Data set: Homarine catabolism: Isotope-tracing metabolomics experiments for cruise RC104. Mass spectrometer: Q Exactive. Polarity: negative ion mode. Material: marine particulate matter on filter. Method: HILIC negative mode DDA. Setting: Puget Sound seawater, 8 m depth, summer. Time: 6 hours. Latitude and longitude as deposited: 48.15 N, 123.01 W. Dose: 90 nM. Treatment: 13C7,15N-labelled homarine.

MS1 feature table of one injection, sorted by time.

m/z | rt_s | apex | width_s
159.0666 | 483 | 4.9e4 | 13
186.0776 | 483 | 4.6e4 | 19
170.9959 | 483 | 3.6e4 | 26
146.0712 | 483 | 3.3e4 | 8
202.0726 | 483 | 2.5e4 | 9
168.0143 | 483 | 2.4e4 | 31
133.0395 | 483 | 2.2e4 | 44
200.0933 | 483 | 1.6e4 | 15
150.0298 | 483 | 1.6e4 | 49
120.0191 | 483 | 1.5e4 | 29
158.0713 | 483 | 1.4e4 | 11
204.9630 | 483 | 1.2e4 | 10
95.0237 | 485 | 4.9e4 | 18
96.0554 | 485 | 3.8e4 | 18
134.0712 | 485 | 2.9e4 | 16
96.9343 | 485 | 2.7e4 | 40
161.0822 | 485 | 2.2e4 | 22
119.0602 | 485 | 1.9e4 | 9
84.0190 | 485 | 1.8e4 | 28
149.9104 | 485 | 1.2e4 | 15
162.0663 | 486 | 4.8e4 | 21
61.0164 | 486 | 4.4e4 | 10
212.1310 | 486 | 3.8e4 | 49
190.0088 | 486 | 1.5e4 | 32
211.0664 | 486 | 1.4e4 | 20
208.0069 | 486 | 1.4e4 | 17
136.8619 | 489 | 1.8e4 | 7
135.0346 | 489 | 1.3e4 | 49
158.9553 | 489 | 1.3e4 | 50
158.0072 | 490 | 6.7e4 | 210
139.0154 | 490 | 3.3e4 | 17
61.0168 | 490 | 2.5e4 | 11
160.9532 | 490 | 1.9e4 | 11
228.9315 | 490 | 1.5e4 | 19
132.8666 | 492 | 8.4e4 | 83
156.9421 | 492 | 3.4e4 | 43
134.8649 | 492 | 2.9e4 | 47
157.0101 | 492 | 1.2e4 | 16
61.9980 | 493 | 2.5e4 | 9
267.0735 | 493 | 2.0e4 | 15
